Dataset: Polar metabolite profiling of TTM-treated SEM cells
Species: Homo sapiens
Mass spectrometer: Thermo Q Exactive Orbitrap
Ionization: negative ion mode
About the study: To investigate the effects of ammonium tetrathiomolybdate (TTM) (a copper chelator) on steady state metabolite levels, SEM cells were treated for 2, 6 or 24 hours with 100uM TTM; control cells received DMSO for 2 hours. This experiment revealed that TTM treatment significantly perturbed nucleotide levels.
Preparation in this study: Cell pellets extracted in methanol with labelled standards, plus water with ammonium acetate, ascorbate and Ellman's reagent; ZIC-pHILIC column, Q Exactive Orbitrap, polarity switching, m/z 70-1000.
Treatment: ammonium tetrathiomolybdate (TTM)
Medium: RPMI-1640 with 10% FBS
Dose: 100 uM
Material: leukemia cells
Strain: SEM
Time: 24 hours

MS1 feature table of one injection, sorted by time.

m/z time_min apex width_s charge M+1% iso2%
347.025 14.34 7.2e5 111 - - -
329.015 14.34 3.6e5 93 - - -
290.023 14.34 2.1e5 52 - - -
302.015 14.39 2.4e6 15 - - -
170.009 14.39 4.5e5 19 - - -
275.051 14.39 2.1e5 15 - - -
183.112 14.43 1.3e6 25 - - -
196.976 14.45 2.1e6 14 1 5 5
213.999 14.45 9.7e5 14 - - -
251.015 14.45 7.3e5 132 - - -
131.082 14.45 6.6e5 25 - - -
112.937 14.45 2.9e5 50 - - -
303.018 14.45 2.6e5 16 - - -
195.086 14.49 4.2e5 28 - - -
192.911 14.49 3.4e5 64 - - -
117.928 14.51 3.5e5 65 - - -
332.025 14.55 2.3e5 72 - - -
217.035 14.57 1.1e6 5 - - -
239.003 14.57 7.3e5 5 - - -
231.014 14.57 5.8e5 19 - - -
316.980 14.57 4.5e5 5 - - -
334.991 14.57 3.3e5 6 - - -
155.000 14.57 2.4e5 15 - - -
194.009 14.57 2.0e5 39 - - -
305.015 14.61 5.2e5 82 - - -
116.928 14.63 3.0e6 69 - - -
272.883 14.63 1.8e6 67 - - -
275.004 14.63 1.4e6 19 1 11 -
195.905 14.63 1.0e6 60 1 9 -
389.036 14.63 7.7e5 48 - - -
258.025 14.63 4.2e5 18 - - -
273.882 14.63 3.9e5 45 - - -
375.020 14.63 3.2e5 41 - - -
350.860 14.63 3.0e5 34 - - -
196.903 14.63 2.8e5 63 - - -
302.999 14.63 2.5e5 22 - - -
149.009 14.65 2.6e5 20 - - -
364.991 14.73 2.7e6 6 1 17 -
257.981 14.73 6.5e5 4 - - -
217.035 14.73 6.3e5 7 - - -
